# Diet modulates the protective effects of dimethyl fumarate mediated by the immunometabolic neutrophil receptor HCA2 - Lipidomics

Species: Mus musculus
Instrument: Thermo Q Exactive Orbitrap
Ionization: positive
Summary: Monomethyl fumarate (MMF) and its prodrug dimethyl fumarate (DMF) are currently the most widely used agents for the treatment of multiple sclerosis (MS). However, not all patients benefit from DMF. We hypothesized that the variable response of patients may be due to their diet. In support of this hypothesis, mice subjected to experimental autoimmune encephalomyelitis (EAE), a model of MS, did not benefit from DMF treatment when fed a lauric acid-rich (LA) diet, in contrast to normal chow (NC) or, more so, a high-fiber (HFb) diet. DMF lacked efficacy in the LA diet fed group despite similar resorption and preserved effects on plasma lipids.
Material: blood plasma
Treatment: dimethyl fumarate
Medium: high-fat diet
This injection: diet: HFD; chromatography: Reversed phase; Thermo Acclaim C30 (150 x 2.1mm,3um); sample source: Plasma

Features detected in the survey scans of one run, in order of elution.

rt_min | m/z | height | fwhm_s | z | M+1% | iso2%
5.88 | 888.836 | 2.9e5 | 51 | 2 | 86 | -
5.88 | 1155.419 | 2.7e5 | 35 | - | - | -
5.88 | 881.325 | 2.6e5 | 50 | 1 | 66 | -
5.88 | 871.075 | 2.6e5 | 41 | - | - | -
5.88 | 882.082 | 2.5e5 | 39 | - | - | -
5.88 | 1140.073 | 2.4e5 | 41 | 3 | 113 | -
5.88 | 859.311 | 2.3e5 | 52 | 2 | 110 | -
5.88 | 1105.391 | 2.2e5 | 20 | - | - | -
5.88 | 793.778 | 2.1e5 | 23 | - | - | -
5.88 | 815.538 | 2.0e5 | 20 | - | - | -
5.88 | 770.534 | 1.9e5 | 14 | - | - | -
5.88 | 1168.416 | 1.9e5 | 45 | - | - | -
5.88 | 1154.412 | 1.8e5 | 47 | 3 | 158 | -
5.88 | 1110.723 | 1.8e5 | 51 | 3 | 133 | -
5.88 | 849.062 | 1.8e5 | 37 | - | - | -
5.92 | 822.293 | 9.0e5 | 47 | 2 | 61 | -
5.92 | 844.306 | 8.6e5 | 42 | 2 | 59 | -
5.92 | 811.538 | 8.6e5 | 46 | 1 | 38 | -
5.92 | 990.669 | 8.3e5 | 7 | 1 | 54 | -
5.92 | 822.042 | 6.2e5 | 48 | 2 | 107 | -
5.92 | 855.313 | 6.0e5 | 52 | 2 | 73 | -
5.92 | 665.496 | 5.7e5 | 26 | - | - | -
5.92 | 844.055 | 4.4e5 | 52 | - | - | -
5.92 | 877.577 | 4.4e5 | 57 | 2 | 64 | -
5.92 | 1060.694 | 4.3e5 | 47 | 3 | 134 | -
5.92 | 927.944 | 3.8e5 | 29 | 3 | 143 | -
5.92 | 1075.370 | 2.9e5 | 46 | 3 | 146 | -
5.92 | 1169.424 | 2.4e5 | 44 | - | - | -
5.92 | 883.918 | 2.2e5 | 30 | - | - | -
5.92 | 1096.047 | 2.1e5 | 47 | 3 | 101 | -
5.92 | 1110.386 | 2.1e5 | 35 | 1 | 101 | -
5.92 | 1124.725 | 1.9e5 | 63 | - | - | -
5.92 | 1080.701 | 1.8e5 | 72 | 3 | 135 | -
5.92 | 848.305 | 1.8e5 | 45 | - | - | -
5.92 | 1066.026 | 1.8e5 | 40 | 3 | 124 | -
5.92 | 733.990 | 1.7e5 | 56 | - | - | -
5.96 | 602.415 | 2.2e6 | 13 | 1 | 34 | 7
5.96 | 789.274 | 8.2e5 | 33 | 2 | 56 | -
5.96 | 833.551 | 7.0e5 | 50 | 2 | 72 | -
5.96 | 800.029 | 4.7e5 | 55 | - | - | -
5.96 | 767.009 | 4.0e5 | 54 | - | - | -
5.96 | 1022.670 | 2.8e5 | 42 | 3 | 114 | -
5.96 | 898.590 | 2.7e5 | 59 | 3 | 109 | -
5.96 | 543.342 | 2.0e5 | 10 | - | - | -
5.96 | 670.403 | 1.9e5 | 10 | - | - | -
5.96 | 1037.009 | 1.8e5 | 55 | 3 | 116 | -
5.96 | 804.530 | 1.8e5 | 14 | 2 | 95 | -
6.00 | 800.531 | 7.7e5 | 46 | 2 | 57 | -
6.00 | 1046.688 | 7.7e5 | 38 | 1 | 56 | 15
6.00 | 811.287 | 7.6e5 | 48 | 2 | 66 | -
6.00 | 800.280 | 7.1e5 | 46 | 2 | 85 | -
6.00 | 833.300 | 7.0e5 | 50 | - | - | -
6.00 | 767.261 | 6.0e5 | 48 | 2 | 59 | -
6.00 | 1047.023 | 5.6e5 | 33 | - | - | -
6.00 | 508.457 | 4.2e5 | 7 | - | - | -
6.00 | 823.300 | 3.9e5 | 26 | - | - | -
6.00 | 1061.698 | 3.6e5 | 40 | 1 | 85 | -
6.00 | 826.544 | 2.5e5 | 55 | - | - | -
6.00 | 726.507 | 2.3e5 | 12 | - | - | -
6.02 | 778.267 | 6.5e5 | 47 | 2 | 54 | -
6.02 | 1031.343 | 6.4e5 | 53 | 3 | 175 | -
6.02 | 789.022 | 5.0e5 | 51 | 2 | 131 | -
6.02 | 812.041 | 4.3e5 | 35 | 2 | 76 | -
6.02 | 1047.360 | 4.2e5 | 28 | 3 | 103 | -
6.02 | 913.600 | 4.0e5 | 47 | - | - | -
6.02 | 778.016 | 3.9e5 | 60 | 2 | 145 | -
6.02 | 1008.331 | 2.8e5 | 37 | 1 | 48 | -
6.02 | 1371.782 | 1.7e5 | 7 | - | - | -
6.05 | 1017.338 | 1.1e6 | 36 | - | - | -
6.05 | 1017.672 | 7.3e5 | 35 | - | - | -
6.05 | 1061.364 | 5.5e5 | 36 | 1 | 55 | -
6.05 | 632.465 | 5.3e5 | 12 | 1 | 37 | -
6.05 | 1062.035 | 3.1e5 | 32 | 3 | 97 | -
6.05 | 993.991 | 2.4e5 | 41 | - | - | -
6.05 | 884.252 | 2.4e5 | 39 | - | - | -
6.08 | 767.512 | 4.6e5 | 39 | - | - | -
6.08 | 1033.357 | 4.3e5 | 23 | - | - | -
6.08 | 756.506 | 3.8e5 | 50 | - | - | -
6.08 | 964.641 | 2.6e5 | 41 | - | - | -
6.08 | 1008.667 | 2.2e5 | 45 | 1 | 55 | -
6.08 | 1226.809 | 1.8e5 | 12 | 1 | 87 | -
6.12 | 1032.684 | 5.7e5 | 30 | 1 | 47 | -
6.12 | 1046.019 | 5.1e5 | 54 | 3 | 157 | -
6.12 | 744.996 | 2.7e5 | 62 | - | - | -
6.12 | 592.461 | 1.8e5 | 8 | - | - | -
6.14 | 1017.003 | 1.3e6 | 35 | - | - | -
6.14 | 780.554 | 7.3e5 | 14 | 1 | 50 | -
6.14 | 1019.016 | 3.1e5 | 24 | - | - | -
6.14 | 779.275 | 3.0e5 | 22 | - | - | -
6.14 | 768.268 | 2.5e5 | 29 | - | - | -
6.14 | 475.297 | 2.3e5 | 7 | - | - | -
6.16 | 768.015 | 2.5e5 | 47 | 2 | 84 | -
6.16 | 949.966 | 2.5e5 | 36 | - | - | -
6.16 | 1007.996 | 2.4e5 | 44 | - | - | -
6.16 | 963.971 | 2.4e5 | 52 | - | - | -
6.19 | 987.318 | 9.7e5 | 57 | 3 | 196 | -
6.19 | 702.507 | 8.5e5 | 13 | 1 | 46 | 12
6.19 | 1033.021 | 5.4e5 | 23 | 1 | 22 | -
6.19 | 779.022 | 2.9e5 | 33 | 2 | 81 | -
6.19 | 745.499 | 2.9e5 | 41 | 2 | 54 | -
